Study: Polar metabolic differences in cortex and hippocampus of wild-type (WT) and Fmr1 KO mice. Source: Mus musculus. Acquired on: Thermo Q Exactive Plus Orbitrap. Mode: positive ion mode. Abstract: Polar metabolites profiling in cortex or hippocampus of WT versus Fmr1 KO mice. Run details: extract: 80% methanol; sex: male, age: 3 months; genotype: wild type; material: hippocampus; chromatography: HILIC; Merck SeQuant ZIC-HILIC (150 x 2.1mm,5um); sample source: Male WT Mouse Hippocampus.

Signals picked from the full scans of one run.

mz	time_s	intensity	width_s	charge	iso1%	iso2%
130.154	73	5.1e4	15	-	-	-
136.087	73	5.1e4	13	-	-	-
124.112	73	2.8e4	12	-	-	-
135.117	73	2.6e4	15	-	-	-
158.083	75	8.7e4	12	-	-	-
177.127	75	3.5e4	7	-	-	-
173.155	75	3.2e4	19	-	-	-
118.091	76	3.7e4	7	-	-	-
131.156	76	3.2e4	16	-	-	-
520.355	82	6.8e5	7	1	37	-
736.542	82	4.4e5	10	-	-	-
792.604	82	3.6e5	4	-	-	-
700.572	82	3.0e5	11	-	-	-
558.379	82	3.0e5	11	-	-	-
856.511	82	2.2e5	6	-	-	-
614.441	82	2.2e5	9	-	-	-
780.526	82	1.7e5	6	-	-	-
824.551	82	1.7e5	9	-	-	-
834.527	83	1.0e6	11	1	55	-
726.587	83	9.0e5	13	1	49	-
92.949	83	8.3e5	11	-	-	-
744.597	83	7.2e5	11	1	40	-
884.542	83	7.0e5	11	-	-	-
708.511	83	6.5e5	13	1	50	-
551.503	83	5.6e5	11	1	42	-
766.561	83	5.6e5	9	1	50	-
623.503	83	5.3e5	10	1	49	-
808.511	83	4.7e5	13	1	56	-
810.527	83	4.7e5	11	1	48	-
880.511	83	4.2e5	10	1	70	69
900.522	83	3.4e5	6	1	37	-
850.522	83	3.1e5	7	-	-	-
784.513	83	2.6e5	13	1	43	-
92.947	83	1.9e5	11	-	-	-
363.171	83	1.7e5	9	-	-	-
708.576	83	1.7e5	14	-	-	-
682.561	83	1.7e5	6	-	-	-
597.487	83	1.6e5	6	-	-	-
858.522	83	1.5e5	13	-	-	-
852.536	83	1.3e5	9	-	-	-
129.070	83	1.1e5	6	-	-	-
840.575	85	6.9e5	16	-	-	-
607.390	85	5.2e5	11	1	39	-
419.234	85	4.0e5	10	-	-	-
515.328	85	3.3e5	10	-	-	-
774.541	85	3.2e5	21	1	58	-
603.535	85	2.9e5	11	-	-	-
530.275	85	2.5e5	10	-	-	-
503.654	85	2.2e5	10	-	-	-
437.303	85	1.7e5	14	-	-	-
932.512	85	1.7e5	7	1	59	-
816.573	85	1.7e5	14	-	-	-
740.547	85	1.7e5	6	-	-	-
528.313	85	1.7e5	6	-	-	-
786.526	85	1.6e5	10	-	-	-
269.226	85	1.1e5	7	-	-	-
914.502	85	9.6e4	6	-	-	-
171.102	86	1.0e6	13	-	-	-
651.534	86	8.2e5	13	1	42	14
73.828	86	7.3e5	11	-	-	-
351.180	86	6.1e5	11	1	26	-
702.437	86	5.6e5	11	2	72	-
746.463	86	4.1e5	11	2	67	-
497.253	86	4.0e5	11	-	-	-
467.279	86	3.8e5	13	1	40	-
73.716	86	3.6e5	13	-	-	-
768.477	86	3.6e5	7	2	59	-
86.951	86	3.5e5	6	-	-	-
679.448	86	3.5e5	9	-	-	-
75.608	86	3.4e5	11	-	-	-
572.358	86	2.4e5	11	-	-	-
81.617	86	2.3e5	34	-	-	-
481.258	86	2.3e5	13	-	-	-
760.512	86	2.1e5	25	-	-	-
647.458	86	2.1e5	13	-	-	-
854.570	86	2.0e5	11	1	54	-
473.318	86	1.9e5	13	-	-	-
790.489	86	1.9e5	10	2	77	-
647.422	86	1.8e5	9	-	-	-
549.488	86	1.7e5	7	-	-	-
575.503	86	1.7e5	9	-	-	-
251.047	86	1.6e5	10	-	-	-
73.940	86	1.5e5	10	-	-	-
792.670	86	1.5e5	23	-	-	-
100.509	86	1.5e5	11	-	-	-
75.720	86	1.5e5	10	-	-	-
459.266	86	1.3e5	9	-	-	-
742.582	86	9.5e4	7	-	-	-
483.274	87	1.1e6	11	1	31	-
335.185	87	9.6e5	23	1	26	-
517.280	87	8.8e5	11	1	34	-
368.388	87	8.3e5	18	1	25	-
832.584	87	8.3e5	11	1	65	-
658.411	87	6.8e5	13	2	51	-
427.251	87	4.9e5	13	1	28	-
489.313	87	4.6e5	10	1	31	-
526.410	87	3.7e5	11	1	37	-
313.273	87	3.7e5	38	-	-	-
513.248	87	3.6e5	18	-	-	-
532.290	87	2.9e5	20	-	-	-
